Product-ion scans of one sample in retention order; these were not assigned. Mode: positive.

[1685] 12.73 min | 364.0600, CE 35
Peak: 152.0199 / 100

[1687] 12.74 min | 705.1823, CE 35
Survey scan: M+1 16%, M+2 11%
Peak: 543.1829 / 100

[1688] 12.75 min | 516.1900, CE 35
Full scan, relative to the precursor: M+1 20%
Peak: 498.0697 / 5
Peak: 435.1974 / 23
Peak: 345.1201 / 35
Peak: 264.1475 / 8
Peak: 174.0042 / 100

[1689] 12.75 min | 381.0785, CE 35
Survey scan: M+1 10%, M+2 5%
Peak: 364.1008 / 100
Peak: 346.2200 / 9
Peak: 335.8329 / 21
Peak: 249.2411 / 28
Peak: 219.9860 / 15
Peak: 218.8950 / 23
Peak: 201.9228 / 53
Peak: 200.9500 / 30

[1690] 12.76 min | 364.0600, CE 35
Peak: 152.0362 / 100

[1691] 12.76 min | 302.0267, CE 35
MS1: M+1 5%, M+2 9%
Peak: 293.0395 / 10
Peak: 288.3503 / 3
Peak: 285.2220 / 3
Peak: 284.0564 / 100
Peak: 266.1965 / 4
Peak: 246.2106 / 3
Peak: 243.1841 / 22
Peak: 242.0204 / 3
Peak: 240.0927 / 3
Peak: 239.1746 / 4
Peak: 229.7661 / 7
Peak: 172.0334 / 4
Peak: 143.0378 / 7

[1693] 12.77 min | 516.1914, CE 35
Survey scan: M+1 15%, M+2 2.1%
Peak: 435.1136 / 7
Peak: 345.1093 / 14
Peak: 264.2214 / 3
Peak: 174.0235 / 100

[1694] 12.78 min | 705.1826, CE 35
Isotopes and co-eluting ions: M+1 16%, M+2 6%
Peak: 543.2739 / 100

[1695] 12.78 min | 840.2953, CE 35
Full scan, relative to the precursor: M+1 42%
Peak: 718.5013 / 9
Peak: 706.2125 / 13
Peak: 704.5598 / 5
Peak: 678.4042 / 12
Peak: 677.7347 / 58
Peak: 598.0312 / 4
Peak: 504.6017 / 37
Peak: 498.2630 / 11
Peak: 497.0948 / 7
Peak: 488.3467 / 23
Peak: 486.9714 / 100
Peak: 486.3542 / 16
Peak: 450.8889 / 3
Peak: 433.3670 / 5
Peak: 324.9865 / 83
Peak: 306.8664 / 11
Peak: 287.9498 / 8
Peak: 237.2145 / 7

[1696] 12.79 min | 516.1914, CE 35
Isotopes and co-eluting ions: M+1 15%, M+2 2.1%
Peak: 499.0816 / 21
Peak: 498.1563 / 3
Peak: 496.4275 / 4
Peak: 468.0641 / 4
Peak: 463.0128 / 10
Peak: 436.2536 / 20
Peak: 407.3694 / 6
Peak: 381.0939 / 19
Peak: 355.0481 / 54
Peak: 346.2448 / 38
Peak: 345.4251 / 100
Peak: 271.2791 / 8
Peak: 264.8876 / 4
Peak: 245.2544 / 4
Peak: 235.1796 / 7
Peak: 193.1978 / 5
Peak: 175.0671 / 77
Peak: 174.0522 / 75

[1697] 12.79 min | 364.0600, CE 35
Peak: 346.1556 / 3
Peak: 151.9911 / 100
Peak: 134.9420 / 5

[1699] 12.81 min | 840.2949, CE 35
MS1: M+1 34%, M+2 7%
Peak: 678.2924 / 32
Peak: 677.6318 / 19
Peak: 505.3441 / 11
Peak: 504.6985 / 12
Peak: 486.7947 / 100
Peak: 324.9264 / 51

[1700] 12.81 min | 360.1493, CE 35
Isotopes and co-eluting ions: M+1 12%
Peak: 350.9372 / 3
Peak: 342.9098 / 72
Peak: 342.2451 / 12
Peak: 324.9102 / 100
Peak: 324.1129 / 7
Peak: 306.9012 / 13
Peak: 288.9004 / 14
Peak: 276.9644 / 5
Peak: 226.8679 / 4
Peak: 198.0531 / 3

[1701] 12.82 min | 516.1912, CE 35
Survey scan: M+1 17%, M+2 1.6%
Peak: 499.0011 / 10
Peak: 481.2078 / 3
Peak: 441.6774 / 7
Peak: 435.8608 / 31
Peak: 435.1187 / 5
Peak: 419.1397 / 4
Peak: 381.1683 / 13
Peak: 355.2140 / 19
Peak: 353.8956 / 4
Peak: 346.1851 / 8
Peak: 345.3151 / 44
Peak: 330.1837 / 5
Peak: 319.0483 / 6
Peak: 273.2775 / 5
Peak: 175.0851 / 43
Peak: 174.0023 / 100

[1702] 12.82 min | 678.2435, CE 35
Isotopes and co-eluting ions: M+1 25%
Peak: 597.3233 / 40
Peak: 583.3740 / 5
Peak: 579.7870 / 7
Peak: 540.9468 / 6
Peak: 516.0748 / 63
Peak: 467.5340 / 5
Peak: 450.7026 / 10
Peak: 438.2374 / 5
Peak: 426.2567 / 29
Peak: 411.1519 / 5
Peak: 342.7526 / 100
Peak: 336.2601 / 5
Peak: 324.7709 / 79
Peak: 313.2349 / 11
Peak: 246.9900 / 6

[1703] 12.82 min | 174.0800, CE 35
Peak: 127.9856 / 100

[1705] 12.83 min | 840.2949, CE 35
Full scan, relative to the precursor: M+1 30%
Peak: 678.0377 / 45
Peak: 660.4969 / 3
Peak: 504.8065 / 33
Peak: 486.8362 / 100
Peak: 468.2032 / 4
Peak: 451.2057 / 3
Peak: 342.8405 / 17
Peak: 324.8946 / 63

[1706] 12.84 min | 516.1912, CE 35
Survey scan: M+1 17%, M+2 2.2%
Peak: 499.0934 / 5
Peak: 436.4010 / 14
Peak: 435.7949 / 6
Peak: 418.9495 / 8
Peak: 408.2335 / 3
Peak: 355.3224 / 3
Peak: 346.3609 / 28
Peak: 264.7767 / 6
Peak: 174.9673 / 47
Peak: 174.0169 / 100
Peak: 166.1855 / 3

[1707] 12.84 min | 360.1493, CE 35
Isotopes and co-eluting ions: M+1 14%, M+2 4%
Peak: 351.2950 / 7
Peak: 342.9777 / 94
Peak: 342.2727 / 16
Peak: 325.0300 / 100
Peak: 306.9935 / 10
Peak: 306.3729 / 4
Peak: 288.9542 / 18
Peak: 287.6823 / 4
Peak: 276.9980 / 4
Peak: 276.2488 / 4
Peak: 258.8598 / 7
Peak: 227.1104 / 14
Peak: 198.0546 / 4
Peak: 162.9635 / 5

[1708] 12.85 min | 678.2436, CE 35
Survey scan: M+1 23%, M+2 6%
Peak: 661.5171 / 9
Peak: 660.1118 / 11
Peak: 652.0367 / 14
Peak: 649.1157 / 7
Peak: 628.8012 / 6
Peak: 611.6461 / 5
Peak: 603.6295 / 10
Peak: 588.2280 / 13
Peak: 516.0408 / 51
Peak: 498.0668 / 5
Peak: 495.1366 / 7
Peak: 434.9816 / 12
Peak: 366.3765 / 9
Peak: 345.3204 / 5
Peak: 342.7897 / 92
Peak: 324.9703 / 100
Peak: 306.8937 / 8
Peak: 270.8425 / 11

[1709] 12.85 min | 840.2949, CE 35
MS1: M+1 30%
Peak: 722.8934 / 29
Peak: 705.3609 / 100
Peak: 677.5845 / 17
Peak: 661.0651 / 29
Peak: 597.3535 / 21
Peak: 573.0024 / 13
Peak: 488.1349 / 67
Peak: 486.7039 / 98
Peak: 343.1765 / 21
Peak: 336.8903 / 12
Peak: 324.8285 / 95
Peak: 303.1477 / 59

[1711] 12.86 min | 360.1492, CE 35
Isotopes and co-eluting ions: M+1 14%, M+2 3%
Peak: 343.0753 / 58
Peak: 342.3503 / 48
Peak: 341.3485 / 8
Peak: 324.9183 / 100
Peak: 323.9966 / 11
Peak: 306.6930 / 9
Peak: 289.0038 / 15
Peak: 278.9939 / 3
Peak: 277.0074 / 4
Peak: 227.1237 / 13
Peak: 180.1235 / 8
Peak: 126.9731 / 4

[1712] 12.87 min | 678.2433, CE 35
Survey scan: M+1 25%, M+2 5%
Peak: 660.2253 / 13
Peak: 648.4973 / 6
Peak: 643.1907 / 9
Peak: 641.9581 / 24
Peak: 639.8782 / 7
Peak: 626.2151 / 7
Peak: 597.1680 / 35
Peak: 515.9114 / 56
Peak: 507.3439 / 24
Peak: 504.6782 / 14
Peak: 497.1219 / 7
Peak: 410.1027 / 7
Peak: 366.1012 / 8
Peak: 365.2278 / 6
Peak: 362.1573 / 12
Peak: 342.7090 / 72
Peak: 324.8148 / 100
Peak: 306.7431 / 5

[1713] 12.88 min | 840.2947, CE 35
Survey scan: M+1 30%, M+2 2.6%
Peak: 705.3924 / 31
Peak: 679.1210 / 22
Peak: 677.9985 / 68
Peak: 660.9952 / 4
Peak: 504.8617 / 44
Peak: 503.8832 / 4
Peak: 487.9178 / 18
Peak: 486.8058 / 100
Peak: 344.1025 / 5
Peak: 343.2390 / 6
Peak: 336.1741 / 4
Peak: 325.8899 / 9
Peak: 324.7945 / 71
Peak: 307.2509 / 4
Peak: 288.8734 / 6
Peak: 271.0742 / 3

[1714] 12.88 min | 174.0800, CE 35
Peak: 127.9768 / 100

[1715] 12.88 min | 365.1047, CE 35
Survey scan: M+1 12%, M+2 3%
Peak: 320.1060 / 4
Peak: 202.9657 / 100
Peak: 185.0428 / 59
Peak: 152.1529 / 4

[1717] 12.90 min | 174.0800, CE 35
Peak: 127.9220 / 100

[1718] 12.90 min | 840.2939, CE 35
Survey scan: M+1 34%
Peak: 734.1145 / 6
Peak: 723.0330 / 3
Peak: 705.4871 / 28
Peak: 679.4161 / 7
Peak: 678.7228 / 21
Peak: 666.9136 / 7
Peak: 504.8632 / 43
Peak: 499.0548 / 5
Peak: 488.2336 / 12
Peak: 486.8674 / 100
Peak: 344.0082 / 9
Peak: 326.0017 / 7
Peak: 324.8288 / 45
Peak: 271.2027 / 3

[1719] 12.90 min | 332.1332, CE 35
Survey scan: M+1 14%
Peak: 314.1909 / 100
Peak: 170.0267 / 7
Peak: 152.0331 / 4

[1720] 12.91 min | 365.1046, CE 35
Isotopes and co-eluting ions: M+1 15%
Peak: 346.7555 / 4
Peak: 203.0262 / 100
Peak: 184.9701 / 66
Peak: 151.9516 / 4

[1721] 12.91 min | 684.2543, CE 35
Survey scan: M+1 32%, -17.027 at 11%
Peak: 674.4570 / 8
Peak: 666.2783 / 14
Peak: 648.6188 / 9
Peak: 619.3782 / 11
Peak: 610.9323 / 9
Peak: 610.3052 / 12
Peak: 593.7435 / 18
Peak: 586.3385 / 12
Peak: 555.3508 / 12
Peak: 521.9007 / 13
Peak: 513.2982 / 9
Peak: 504.9263 / 100
Peak: 504.2653 / 20
Peak: 486.9260 / 51
Peak: 485.9119 / 12
Peak: 464.9651 / 9
Peak: 379.3600 / 11
Peak: 343.1802 / 16

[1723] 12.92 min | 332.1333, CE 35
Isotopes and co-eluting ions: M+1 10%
Peak: 314.1776 / 100
Peak: 170.0650 / 5
Peak: 152.0121 / 5

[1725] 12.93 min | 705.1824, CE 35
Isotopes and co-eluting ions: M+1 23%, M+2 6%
Peak: 544.3104 / 24
Peak: 543.1795 / 100

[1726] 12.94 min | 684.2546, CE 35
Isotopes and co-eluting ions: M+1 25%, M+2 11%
Peak: 666.0464 / 12
Peak: 647.9886 / 12
Peak: 625.2896 / 16
Peak: 623.9602 / 13
Peak: 597.3521 / 17
Peak: 586.1230 / 25
Peak: 555.2097 / 28
Peak: 522.2021 / 10
Peak: 513.4846 / 16
Peak: 504.9482 / 100
Peak: 504.2677 / 38
Peak: 487.3570 / 57
Peak: 486.7459 / 90
Peak: 457.9850 / 15
Peak: 386.2576 / 13
Peak: 380.2846 / 21
Peak: 325.0594 / 37
Peak: 227.1422 / 15

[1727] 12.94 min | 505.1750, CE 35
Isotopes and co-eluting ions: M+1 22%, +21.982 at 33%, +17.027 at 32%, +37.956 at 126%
Peak: 495.9731 / 23
Peak: 486.9380 / 100
Peak: 470.0456 / 7
Peak: 469.2700 / 9
Peak: 461.2439 / 7
Peak: 445.8298 / 6
Peak: 444.8049 / 6
Peak: 440.0334 / 10
Peak: 398.9857 / 13
Peak: 376.1003 / 6
Peak: 373.1910 / 6
Peak: 343.1523 / 26
Peak: 334.2911 / 8
Peak: 324.9893 / 43
Peak: 313.1453 / 5
Peak: 306.3638 / 6
Peak: 230.1573 / 8
Peak: 163.2119 / 5

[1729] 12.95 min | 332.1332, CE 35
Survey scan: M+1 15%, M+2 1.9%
Peak: 314.1842 / 100
Peak: 170.0570 / 5
Peak: 152.0685 / 5

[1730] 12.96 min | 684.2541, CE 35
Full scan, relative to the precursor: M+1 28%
Peak: 666.0419 / 10
Peak: 648.0090 / 14
Peak: 604.6201 / 10
Peak: 597.0648 / 45
Peak: 525.7862 / 7
Peak: 523.3758 / 5
Peak: 516.0521 / 11
Peak: 504.9648 / 62
Peak: 504.2997 / 24
Peak: 486.7217 / 100
Peak: 414.1242 / 5
Peak: 402.9359 / 4
Peak: 356.2379 / 10
Peak: 343.1154 / 8
Peak: 341.9912 / 14
Peak: 325.0615 / 11
Peak: 307.3375 / 6
Peak: 227.0221 / 4

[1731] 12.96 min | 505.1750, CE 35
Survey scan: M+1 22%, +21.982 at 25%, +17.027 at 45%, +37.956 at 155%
Peak: 495.8887 / 10
Peak: 486.8989 / 100
Peak: 475.2694 / 10
Peak: 468.8912 / 9
Peak: 461.0667 / 22
Peak: 459.2187 / 22
Peak: 440.7841 / 37
Peak: 431.3711 / 13
Peak: 423.4800 / 13
Peak: 414.4242 / 43
Peak: 407.0405 / 20
Peak: 398.8028 / 13
Peak: 379.0261 / 9
Peak: 375.7611 / 18
Peak: 342.9059 / 38
Peak: 324.8516 / 79
Peak: 237.2885 / 9
Peak: 162.9991 / 13

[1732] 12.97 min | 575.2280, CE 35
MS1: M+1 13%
Peak: 557.2263 / 21
Peak: 539.0339 / 25
Peak: 530.5449 / 5
Peak: 529.0461 / 13
Peak: 494.1747 / 11
Peak: 412.9618 / 7
Peak: 394.7758 / 13
Peak: 366.8143 / 4
Peak: 295.1802 / 6
Peak: 275.0197 / 3
Peak: 232.9839 / 100

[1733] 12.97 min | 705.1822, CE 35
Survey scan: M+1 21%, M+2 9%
Peak: 544.2105 / 23
Peak: 543.1981 / 100

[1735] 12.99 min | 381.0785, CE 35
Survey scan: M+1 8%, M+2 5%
Peak: 363.0508 / 15
Peak: 362.1151 / 12
Peak: 339.7573 / 4
Peak: 337.2495 / 7
Peak: 335.0414 / 17
Peak: 311.8135 / 16
Peak: 291.1284 / 3
Peak: 249.0583 / 6
Peak: 245.1803 / 3
Peak: 218.9664 / 100
Peak: 201.0173 / 71

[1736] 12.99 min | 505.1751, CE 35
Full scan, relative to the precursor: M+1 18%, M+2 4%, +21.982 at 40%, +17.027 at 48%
Peak: 486.8236 / 100
Peak: 479.5683 / 30
Peak: 460.4324 / 7
Peak: 459.7751 / 22
Peak: 458.5608 / 4
Peak: 444.7626 / 4
Peak: 399.2698 / 5
Peak: 397.1946 / 4
Peak: 376.3738 / 7
Peak: 373.1388 / 10
Peak: 368.8848 / 8
Peak: 343.0496 / 19
Peak: 330.9884 / 5
Peak: 325.0326 / 58
Peak: 288.7968 / 5
Peak: 245.0452 / 10
Peak: 243.1275 / 5
Peak: 171.0137 / 11

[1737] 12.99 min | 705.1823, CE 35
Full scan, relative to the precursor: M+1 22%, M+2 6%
Peak: 544.2657 / 20
Peak: 543.1685 / 100

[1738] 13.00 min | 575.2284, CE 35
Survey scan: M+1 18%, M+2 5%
Peak: 557.2568 / 22
Peak: 556.5847 / 9
Peak: 539.0783 / 22
Peak: 537.1691 / 7
Peak: 529.0103 / 8
Peak: 511.2537 / 4
Peak: 493.8419 / 12
Peak: 488.9383 / 12
Peak: 485.1883 / 4
Peak: 477.0759 / 6
Peak: 471.1971 / 5
Peak: 469.2357 / 4
Peak: 446.3085 / 5
Peak: 429.1705 / 4
Peak: 427.0968 / 5
Peak: 413.0869 / 5
Peak: 395.0536 / 13
Peak: 233.0329 / 100

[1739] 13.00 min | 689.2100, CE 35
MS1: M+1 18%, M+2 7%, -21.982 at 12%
Peak: 527.2355 / 100

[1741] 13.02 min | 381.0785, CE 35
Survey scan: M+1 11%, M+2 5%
Peak: 363.2928 / 17
Peak: 335.0940 / 24
Peak: 315.3805 / 6
Peak: 300.0930 / 41
Peak: 291.1385 / 13
Peak: 262.2301 / 9
Peak: 259.9305 / 15
Peak: 249.0407 / 22
Peak: 218.9792 / 28
Peak: 200.9106 / 100
Peak: 144.9290 / 12

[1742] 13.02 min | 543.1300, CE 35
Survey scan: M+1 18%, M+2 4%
Peak: 525.2513 / 5
Peak: 524.2889 / 5
Peak: 483.2201 / 3
Peak: 462.1921 / 5
Peak: 413.2614 / 5
Peak: 381.1917 / 100
Peak: 363.0419 / 3

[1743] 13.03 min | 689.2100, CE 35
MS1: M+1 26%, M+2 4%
Peak: 527.2745 / 100

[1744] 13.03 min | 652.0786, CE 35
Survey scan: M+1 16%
Peak: 635.1811 / 33
Peak: 634.1600 / 11
Peak: 617.4036 / 6
Peak: 590.7047 / 3
Peak: 540.2022 / 74
Peak: 516.4034 / 5
Peak: 501.0336 / 18
Peak: 482.1739 / 7
Peak: 426.1550 / 100
Peak: 389.1829 / 6
Peak: 381.3670 / 5
Peak: 346.3135 / 12
Peak: 227.0563 / 57

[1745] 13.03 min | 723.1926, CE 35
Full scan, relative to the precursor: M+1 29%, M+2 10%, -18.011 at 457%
Peak: 705.2707 / 16
Peak: 704.6625 / 46
Peak: 685.0237 / 57
Peak: 635.4460 / 47
Peak: 594.2012 / 100
Peak: 572.1064 / 53
Peak: 531.4532 / 37
Peak: 517.2127 / 66
Peak: 515.2062 / 58
Peak: 500.2354 / 32
Peak: 446.3934 / 19
Peak: 411.0911 / 26

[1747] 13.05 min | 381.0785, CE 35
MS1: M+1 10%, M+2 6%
Peak: 375.2465 / 18
Peak: 363.1304 / 24
Peak: 352.1244 / 3
Peak: 345.3463 / 4
Peak: 335.0639 / 26
Peak: 334.0085 / 6
Peak: 308.9463 / 8
Peak: 293.1796 / 18
Peak: 271.2337 / 4
Peak: 265.0610 / 7
Peak: 251.3107 / 10
Peak: 234.7878 / 11
Peak: 219.0452 / 88
Peak: 201.0147 / 100
Peak: 161.1310 / 10

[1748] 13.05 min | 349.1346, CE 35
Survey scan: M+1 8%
Peak: 175.0435 / 100

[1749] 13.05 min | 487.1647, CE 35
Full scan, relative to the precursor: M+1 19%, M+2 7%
Peak: 469.4404 / 8
Peak: 468.6934 / 21
Peak: 455.2574 / 3
Peak: 451.0151 / 9
Peak: 448.9438 / 4
Peak: 397.0526 / 19
Peak: 338.2507 / 3
Peak: 337.0840 / 6
Peak: 324.9849 / 100
Peak: 307.1385 / 5
Peak: 276.8748 / 3
Peak: 270.8598 / 4
Peak: 249.0541 / 4
Peak: 187.2416 / 6
Peak: 174.9322 / 5

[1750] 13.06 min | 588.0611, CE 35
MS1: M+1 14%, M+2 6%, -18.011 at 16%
Peak: 570.1564 / 3
Peak: 544.1044 / 100
Peak: 425.8699 / 32
Peak: 424.8875 / 4
Peak: 407.8868 / 9
Peak: 407.0863 / 5
Peak: 382.0652 / 18

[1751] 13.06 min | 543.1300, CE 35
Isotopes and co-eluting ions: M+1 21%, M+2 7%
Peak: 534.1415 / 3
Peak: 525.1853 / 5
Peak: 397.2499 / 4
Peak: 381.1116 / 100
Peak: 362.9523 / 4

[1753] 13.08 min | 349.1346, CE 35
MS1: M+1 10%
Peak: 175.0507 / 100

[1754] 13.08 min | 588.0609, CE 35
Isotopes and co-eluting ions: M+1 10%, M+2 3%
Peak: 544.0506 / 100
Peak: 426.0126 / 24
Peak: 425.1702 / 6
Peak: 408.0701 / 10
Peak: 407.1378 / 5
Peak: 382.1240 / 13

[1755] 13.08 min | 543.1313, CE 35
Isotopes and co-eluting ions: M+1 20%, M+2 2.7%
Peak: 525.0124 / 4
Peak: 498.6740 / 6
Peak: 446.7687 / 4
Peak: 445.7261 / 3
Peak: 381.1412 / 100
Peak: 367.0848 / 4
Peak: 363.1622 / 5

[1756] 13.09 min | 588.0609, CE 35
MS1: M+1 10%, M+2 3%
Peak: 570.8741 / 14
Peak: 545.1413 / 32
Peak: 544.0868 / 9
Peak: 512.5498 / 4
Peak: 427.0731 / 100
Peak: 426.0340 / 6
Peak: 409.1146 / 65
Peak: 397.0436 / 31
Peak: 390.9689 / 16
Peak: 383.0973 / 4
Peak: 373.1615 / 4
Peak: 366.9126 / 16
Peak: 336.8479 / 13
Peak: 319.0146 / 3
Peak: 306.9221 / 17
Peak: 288.8851 / 3
Peak: 276.9024 / 7

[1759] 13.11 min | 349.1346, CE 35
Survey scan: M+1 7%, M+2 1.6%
Peak: 175.0356 / 100

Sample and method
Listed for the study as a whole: food metagenome, blank sample
MS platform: LTQ-FT (Thermo Fisher Scientific)
Run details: organism: food metagenome; food: Tofu
Project: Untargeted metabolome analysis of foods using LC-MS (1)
